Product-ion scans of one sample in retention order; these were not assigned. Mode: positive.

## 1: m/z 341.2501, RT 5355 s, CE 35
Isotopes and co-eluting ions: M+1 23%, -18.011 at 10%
m=325.331 h=100

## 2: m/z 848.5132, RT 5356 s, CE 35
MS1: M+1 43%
m=251.236 h=3; m=373.296 h=9; m=415.176 h=3; m=417.037 h=6; m=441.029 h=4; m=523.359 h=3; m=548.842 h=2; m=637.254 h=3; m=639.181 h=3; m=689.382 h=2; m=700.456 h=6; m=727.412 h=17; m=787.361 h=4; m=831.256 h=100

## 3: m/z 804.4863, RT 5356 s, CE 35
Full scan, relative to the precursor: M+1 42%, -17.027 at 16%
m=234.806 h=2; m=265.299 h=3; m=271.047 h=3; m=309.135 h=4; m=311.241 h=3; m=355.125 h=3; m=373.243 h=5; m=397.274 h=2; m=417.027 h=3; m=419.168 h=2; m=441.383 h=2; m=489.767 h=5; m=503.410 h=2; m=506.504 h=4; m=524.345 h=3; m=594.194 h=4; m=611.747 h=2; m=683.544 h=7; m=684.480 h=4; m=744.249 h=3; m=750.829 h=4; m=787.314 h=46; m=788.344 h=100

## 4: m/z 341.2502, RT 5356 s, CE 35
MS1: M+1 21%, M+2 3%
m=136.924 h=2; m=249.204 h=2; m=301.166 h=2; m=307.240 h=8; m=324.249 h=6; m=325.260 h=100

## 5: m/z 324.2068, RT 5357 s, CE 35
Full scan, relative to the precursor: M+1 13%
m=212.107 h=3; m=268.143 h=100

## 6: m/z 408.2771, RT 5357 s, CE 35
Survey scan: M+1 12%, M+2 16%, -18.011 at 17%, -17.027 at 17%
m=131.142 h=5; m=137.091 h=11; m=154.974 h=4; m=167.994 h=5; m=168.868 h=8; m=179.200 h=4; m=186.237 h=7; m=235.287 h=15; m=242.116 h=6; m=247.251 h=4; m=255.282 h=6; m=257.321 h=11; m=265.225 h=28; m=267.261 h=7; m=281.968 h=5; m=298.863 h=5; m=317.975 h=9; m=319.029 h=9; m=337.212 h=5; m=341.330 h=29; m=343.366 h=13; m=348.137 h=7; m=352.241 h=4; m=355.317 h=7; m=357.425 h=5; m=359.210 h=18; m=361.797 h=22; m=363.393 h=4; m=366.808 h=4; m=372.946 h=9; m=377.438 h=19; m=378.970 h=7; m=384.909 h=16; m=390.413 h=100; m=391.348 h=27; m=398.891 h=9

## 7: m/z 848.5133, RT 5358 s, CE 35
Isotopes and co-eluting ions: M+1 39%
m=309.143 h=3; m=373.299 h=8; m=485.370 h=2; m=593.260 h=4; m=637.066 h=3; m=725.264 h=3; m=727.270 h=15; m=743.384 h=3; m=787.286 h=3; m=831.350 h=100

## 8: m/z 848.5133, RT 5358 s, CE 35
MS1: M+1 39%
m=308.957 h=4; m=355.182 h=2; m=373.262 h=8; m=397.191 h=3; m=403.322 h=3; m=523.302 h=3; m=699.419 h=3; m=727.199 h=14; m=728.338 h=13; m=743.388 h=4; m=744.176 h=3; m=787.434 h=3; m=813.434 h=3; m=831.287 h=100; m=832.292 h=60

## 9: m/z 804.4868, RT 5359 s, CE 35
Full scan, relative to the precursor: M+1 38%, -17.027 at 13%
m=252.042 h=2; m=264.877 h=2; m=309.169 h=3; m=311.376 h=2; m=353.230 h=4; m=373.197 h=9; m=374.096 h=11; m=416.950 h=4; m=418.114 h=5; m=441.111 h=3; m=549.482 h=2; m=612.267 h=3; m=637.413 h=2; m=638.235 h=4; m=655.372 h=2; m=683.226 h=11; m=684.268 h=13; m=699.398 h=4; m=700.233 h=7; m=744.272 h=4; m=773.570 h=3; m=787.224 h=67; m=788.427 h=100

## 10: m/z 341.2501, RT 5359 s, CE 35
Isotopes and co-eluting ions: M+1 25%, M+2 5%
m=170.058 h=2; m=247.275 h=3; m=298.266 h=2; m=301.267 h=5; m=307.229 h=6; m=325.282 h=100; m=334.138 h=2

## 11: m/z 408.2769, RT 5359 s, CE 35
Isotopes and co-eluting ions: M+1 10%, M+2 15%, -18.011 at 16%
m=164.848 h=21; m=196.871 h=24; m=213.094 h=32; m=274.912 h=20; m=318.966 h=73; m=359.169 h=100; m=390.298 h=66; m=391.157 h=30; m=396.907 h=15

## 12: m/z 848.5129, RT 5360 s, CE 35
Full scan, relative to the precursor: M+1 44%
m=309.238 h=3; m=355.377 h=3; m=373.249 h=6; m=637.220 h=2; m=727.342 h=14; m=743.236 h=3; m=787.433 h=3; m=831.288 h=100

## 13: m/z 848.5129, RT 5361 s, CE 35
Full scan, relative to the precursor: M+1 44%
m=308.936 h=3; m=314.310 h=3; m=316.266 h=5; m=371.196 h=6; m=419.383 h=10; m=463.228 h=8; m=534.639 h=7; m=623.308 h=13; m=699.846 h=14; m=700.503 h=3; m=727.357 h=4; m=728.213 h=14; m=787.457 h=14; m=831.582 h=100; m=832.463 h=35

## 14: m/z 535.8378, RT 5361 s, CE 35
m=237.231 h=11; m=246.133 h=25; m=263.050 h=13; m=388.375 h=62; m=448.757 h=49; m=512.099 h=27; m=512.759 h=99; m=517.495 h=100

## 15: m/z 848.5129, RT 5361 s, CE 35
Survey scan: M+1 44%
m=329.218 h=3; m=341.343 h=4; m=373.324 h=5; m=374.315 h=9; m=417.160 h=4; m=417.972 h=2; m=418.974 h=2; m=446.521 h=3; m=459.783 h=2; m=508.309 h=3; m=681.960 h=2; m=700.190 h=2; m=727.490 h=2; m=728.249 h=3; m=729.475 h=6; m=760.236 h=4; m=788.173 h=2; m=832.350 h=100; m=833.391 h=46; m=842.744 h=7

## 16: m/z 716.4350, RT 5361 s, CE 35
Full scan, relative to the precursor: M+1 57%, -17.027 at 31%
m=225.095 h=2; m=264.809 h=3; m=403.319 h=2; m=489.180 h=4; m=505.042 h=2; m=507.558 h=3; m=549.265 h=5; m=595.174 h=9; m=611.532 h=5; m=681.215 h=3; m=699.300 h=100

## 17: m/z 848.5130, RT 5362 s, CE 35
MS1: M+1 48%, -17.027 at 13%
m=249.110 h=3; m=309.132 h=3; m=311.192 h=3; m=353.220 h=3; m=373.287 h=8; m=397.268 h=3; m=417.110 h=5; m=489.209 h=2; m=504.951 h=3; m=548.839 h=4; m=638.318 h=3; m=699.343 h=2; m=727.408 h=14; m=728.416 h=6; m=743.351 h=2; m=787.233 h=6; m=788.232 h=2; m=831.333 h=100; m=832.420 h=48

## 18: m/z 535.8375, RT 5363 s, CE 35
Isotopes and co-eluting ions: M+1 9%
m=191.069 h=17; m=204.920 h=11; m=288.793 h=29; m=310.232 h=28; m=313.816 h=37; m=332.406 h=16; m=341.070 h=14; m=382.079 h=15; m=464.667 h=20; m=470.166 h=41; m=473.398 h=100; m=475.117 h=21; m=479.322 h=13; m=499.343 h=74; m=513.095 h=25; m=517.430 h=69; m=519.468 h=45

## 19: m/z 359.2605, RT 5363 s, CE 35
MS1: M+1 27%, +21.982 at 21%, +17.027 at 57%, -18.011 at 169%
m=187.165 h=4; m=247.145 h=5; m=251.312 h=27; m=315.149 h=3; m=323.355 h=5; m=340.713 h=13; m=341.399 h=100

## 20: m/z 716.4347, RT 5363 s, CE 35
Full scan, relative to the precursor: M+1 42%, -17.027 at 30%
m=267.056 h=2; m=309.153 h=4; m=311.322 h=4; m=313.158 h=2; m=373.117 h=3; m=416.704 h=3; m=551.449 h=2; m=595.328 h=10; m=655.443 h=3; m=670.699 h=2; m=678.326 h=3; m=697.622 h=3; m=699.363 h=100

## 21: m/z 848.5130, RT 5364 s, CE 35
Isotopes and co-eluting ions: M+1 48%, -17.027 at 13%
m=313.331 h=2; m=373.072 h=5; m=397.248 h=3; m=399.921 h=3; m=461.012 h=2; m=464.164 h=5; m=529.329 h=3; m=552.463 h=2; m=612.180 h=3; m=623.923 h=4; m=637.908 h=4; m=660.425 h=2; m=682.574 h=4; m=685.356 h=2; m=700.290 h=4; m=728.222 h=4; m=729.275 h=8; m=744.428 h=2; m=745.700 h=3; m=746.341 h=3; m=804.403 h=6; m=832.301 h=100; m=833.332 h=40

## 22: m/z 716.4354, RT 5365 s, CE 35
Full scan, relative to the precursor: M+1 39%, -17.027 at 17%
m=223.125 h=2; m=264.881 h=3; m=308.745 h=4; m=313.110 h=6; m=353.097 h=4; m=355.416 h=3; m=372.873 h=3; m=453.053 h=2; m=567.275 h=3; m=595.218 h=18; m=611.263 h=4; m=635.740 h=4; m=661.926 h=3; m=681.251 h=5; m=699.381 h=100

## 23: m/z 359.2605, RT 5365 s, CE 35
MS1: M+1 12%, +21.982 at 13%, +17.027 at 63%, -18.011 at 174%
m=251.217 h=29; m=323.189 h=5; m=341.339 h=100

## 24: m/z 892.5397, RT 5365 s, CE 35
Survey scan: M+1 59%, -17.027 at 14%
m=251.221 h=16; m=352.919 h=9; m=357.313 h=23; m=373.177 h=5; m=399.414 h=36; m=548.944 h=14; m=567.356 h=16; m=611.419 h=17; m=679.131 h=11; m=725.097 h=22; m=727.466 h=11; m=771.297 h=9; m=830.960 h=12; m=846.975 h=14; m=875.367 h=100

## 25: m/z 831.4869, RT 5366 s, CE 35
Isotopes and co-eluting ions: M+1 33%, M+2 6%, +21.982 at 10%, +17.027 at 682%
m=264.281 h=17; m=293.044 h=11; m=308.904 h=12; m=319.391 h=8; m=331.089 h=39; m=373.394 h=100; m=381.460 h=19; m=417.185 h=19; m=441.513 h=20; m=496.310 h=53; m=522.921 h=14; m=567.517 h=36; m=577.306 h=24; m=597.926 h=14; m=637.272 h=31; m=683.081 h=85; m=727.173 h=70; m=743.327 h=73; m=744.671 h=21; m=786.420 h=11; m=812.728 h=16; m=813.422 h=14

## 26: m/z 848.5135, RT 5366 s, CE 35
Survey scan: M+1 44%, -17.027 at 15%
m=308.998 h=3; m=373.312 h=8; m=399.399 h=2; m=401.046 h=3; m=445.499 h=5; m=462.993 h=3; m=505.970 h=2; m=548.982 h=2; m=550.026 h=4; m=577.181 h=4; m=727.019 h=3; m=728.333 h=11; m=729.327 h=3; m=788.247 h=7; m=832.259 h=100; m=833.277 h=31

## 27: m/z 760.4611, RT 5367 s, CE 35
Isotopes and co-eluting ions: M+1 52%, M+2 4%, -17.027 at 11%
m=417.057 h=4; m=593.479 h=2; m=639.236 h=14; m=655.376 h=4; m=699.281 h=5; m=743.278 h=100

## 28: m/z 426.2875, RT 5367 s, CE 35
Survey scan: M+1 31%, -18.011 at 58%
m=137.056 h=7; m=147.124 h=7; m=156.965 h=3; m=168.964 h=12; m=223.173 h=3; m=231.024 h=8; m=234.226 h=5; m=238.939 h=9; m=256.264 h=11; m=263.252 h=4; m=268.998 h=10; m=269.996 h=4; m=271.217 h=5; m=274.038 h=4; m=286.092 h=5; m=288.180 h=5; m=303.352 h=8; m=325.197 h=6; m=326.069 h=5; m=328.159 h=6; m=329.360 h=5; m=337.209 h=6; m=339.204 h=18; m=341.232 h=3; m=356.367 h=3; m=368.685 h=5; m=374.362 h=6; m=377.153 h=7; m=381.449 h=4; m=385.187 h=8; m=389.879 h=21; m=390.905 h=10; m=394.439 h=4; m=405.697 h=9; m=408.168 h=100; m=409.197 h=29

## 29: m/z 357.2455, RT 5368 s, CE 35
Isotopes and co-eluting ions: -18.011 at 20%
m=187.022 h=3; m=251.237 h=24; m=253.321 h=4; m=265.129 h=7; m=323.281 h=4; m=341.267 h=100

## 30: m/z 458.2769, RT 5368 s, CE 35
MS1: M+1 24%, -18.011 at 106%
m=211.187 h=21; m=214.898 h=22; m=220.959 h=10; m=230.856 h=28; m=253.314 h=28; m=278.042 h=15; m=294.142 h=12; m=295.209 h=31; m=372.318 h=10; m=390.063 h=12; m=391.218 h=75; m=399.373 h=20; m=400.172 h=15; m=409.126 h=8; m=417.301 h=14; m=421.919 h=8; m=423.293 h=9; m=426.002 h=32; m=427.378 h=27; m=430.358 h=11; m=440.079 h=100

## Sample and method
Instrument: LTQ-FT (Thermo Fisher Scientific)
This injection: a blank or control run
Title: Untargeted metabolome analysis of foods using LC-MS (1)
